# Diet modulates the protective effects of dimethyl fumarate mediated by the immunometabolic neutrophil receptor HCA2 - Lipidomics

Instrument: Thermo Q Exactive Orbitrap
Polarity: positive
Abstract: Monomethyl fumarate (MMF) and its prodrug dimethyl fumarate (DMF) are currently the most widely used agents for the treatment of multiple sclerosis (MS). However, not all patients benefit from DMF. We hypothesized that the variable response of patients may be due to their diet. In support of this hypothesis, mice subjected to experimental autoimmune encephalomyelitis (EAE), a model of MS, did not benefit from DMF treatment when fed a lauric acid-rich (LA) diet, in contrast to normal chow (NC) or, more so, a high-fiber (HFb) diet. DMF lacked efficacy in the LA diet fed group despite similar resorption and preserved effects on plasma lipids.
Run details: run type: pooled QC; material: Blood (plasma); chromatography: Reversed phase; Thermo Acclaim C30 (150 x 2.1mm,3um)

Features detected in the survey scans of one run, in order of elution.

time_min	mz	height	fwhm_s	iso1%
7.04	1893.261	2.0e5	8	-
7.04	903.495	1.9e5	17	-
7.04	836.463	1.8e5	15	-
7.06	876.549	6.0e6	12	54
7.06	705.552	2.4e6	11	47
7.06	944.537	7.4e5	12	66
7.06	599.502	6.4e5	12	42
7.06	727.535	5.8e5	11	-
7.06	777.869	4.9e5	18	-
7.06	762.526	4.1e5	16	187
7.06	716.461	3.0e5	12	51
7.06	778.203	2.9e5	16	-
7.06	785.463	2.7e5	12	-
7.06	913.627	1.8e5	16	105
7.06	770.530	1.8e5	14	-
7.06	881.514	1.8e5	12	-
7.06	1501.730	1.7e5	10	-
7.11	826.534	6.2e6	16	49
7.11	798.562	1.4e6	20	49
7.11	494.565	8.7e5	11	40
7.11	747.849	5.3e5	18	99
7.11	664.466	4.8e5	13	39
7.11	701.622	4.3e5	11	-
7.11	820.545	3.5e5	19	-
7.11	1424.092	2.7e5	11	-
7.11	962.509	2.4e5	16	-
7.11	808.563	2.0e5	9	-
7.15	726.503	5.5e6	14	41
7.15	874.555	2.0e6	13	50
7.15	791.527	1.9e6	13	38
7.15	894.521	9.2e5	19	49
7.15	896.535	8.2e5	11	-
7.15	927.501	5.1e5	13	41
7.15	739.512	4.7e5	13	65
7.15	859.515	4.6e5	14	46
7.15	808.514	3.5e5	15	37
7.15	995.489	3.0e5	14	-
7.15	683.547	2.9e5	13	48
7.15	1063.478	2.5e5	11	-
7.15	842.508	2.3e5	20	80
